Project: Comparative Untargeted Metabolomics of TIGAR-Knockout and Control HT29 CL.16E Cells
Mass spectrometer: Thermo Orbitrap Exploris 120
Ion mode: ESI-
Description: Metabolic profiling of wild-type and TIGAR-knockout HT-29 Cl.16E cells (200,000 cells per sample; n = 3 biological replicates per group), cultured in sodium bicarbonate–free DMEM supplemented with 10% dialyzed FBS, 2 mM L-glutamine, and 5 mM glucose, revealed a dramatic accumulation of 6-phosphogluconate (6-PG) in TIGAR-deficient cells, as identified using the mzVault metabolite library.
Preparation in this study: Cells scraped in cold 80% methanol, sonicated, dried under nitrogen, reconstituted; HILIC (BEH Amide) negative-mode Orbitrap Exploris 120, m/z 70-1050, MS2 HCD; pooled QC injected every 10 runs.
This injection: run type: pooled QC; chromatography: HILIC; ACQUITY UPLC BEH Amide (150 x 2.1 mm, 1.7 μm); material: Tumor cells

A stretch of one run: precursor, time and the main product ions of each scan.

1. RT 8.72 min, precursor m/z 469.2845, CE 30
50.9479 20
52.9678 22
61.9883 543
78.9590 44
119.0174 32
201.0697 24
202.0788 715
203.0862 330
278.9414 22
292.3134 23
292.8903 78
312.0923 27
370.8691 156
416.8996 26
469.2824 999

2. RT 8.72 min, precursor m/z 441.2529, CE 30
61.9886 103
78.9592 30
202.0788 999
203.0859 446
366.0110 35
441.2540 233

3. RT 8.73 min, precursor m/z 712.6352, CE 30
75.9716 32
201.0714 64
202.0788 999
202.1018 65
203.0863 491
504.2419 30

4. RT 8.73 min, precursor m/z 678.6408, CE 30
178.0878 36
201.0414 36
201.0683 72
202.0788 999
203.0856 599
224.9248 35
491.8404 39
654.8136 33

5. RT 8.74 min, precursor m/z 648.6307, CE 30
76.9028 28
77.1082 34
138.9713 29
159.9377 32
193.9755 36
201.0712 70
202.0788 999
203.0859 551
392.3908 67
437.4970 28
467.9626 35
553.3253 30
553.4327 30
618.6055 33

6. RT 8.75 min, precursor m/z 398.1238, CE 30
61.9883 999
96.9600 30
202.0788 244
203.0857 139
314.8723 26
354.8667 25
372.8469 88
390.8574 24

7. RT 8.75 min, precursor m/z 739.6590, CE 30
201.0705 42
202.0555 64
202.0788 999
202.1019 53
203.0861 404
258.8622 28
318.1388 28
406.2313 32
584.5843 32
606.5187 44

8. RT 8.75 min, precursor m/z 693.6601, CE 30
78.0621 31
182.9809 32
202.0788 999
202.1022 72
203.0863 550
339.2809 34
693.6616 63

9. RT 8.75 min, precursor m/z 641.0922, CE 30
94.9970 372
96.9928 104
105.0176 49
155.0152 95
173.0250 137
175.0208 54
201.0703 43
202.0553 58
202.0788 999
203.0858 505
307.0108 50
339.2010 48
367.0291 55
387.0345 43
387.2770 154
543.0529 42
622.8277 43
625.5424 85

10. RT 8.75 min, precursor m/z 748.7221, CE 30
159.1539 32
201.0727 42
202.0788 999
202.1020 67
203.0860 607
257.3183 35
316.2768 35
448.4519 41

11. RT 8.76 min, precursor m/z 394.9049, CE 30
61.9884 308
78.9591 84
116.9288 45
202.0553 51
202.0788 999
202.1020 62
203.0859 465
203.2509 36
274.8812 285
294.8926 81
314.8764 40
320.9515 35
350.8964 39
352.8297 43
376.8969 907
377.8357 47
377.8941 148
392.8591 51

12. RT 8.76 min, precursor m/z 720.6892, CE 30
201.0691 43
202.0788 999
203.0862 553
365.3800 46
394.4091 66
395.3932 68
420.4232 121
422.4371 56
436.4162 142
448.4525 118
670.6562 62
672.6675 159
673.6750 70
684.7729 35
688.6833 48
690.6775 257
691.6808 84
720.6881 367
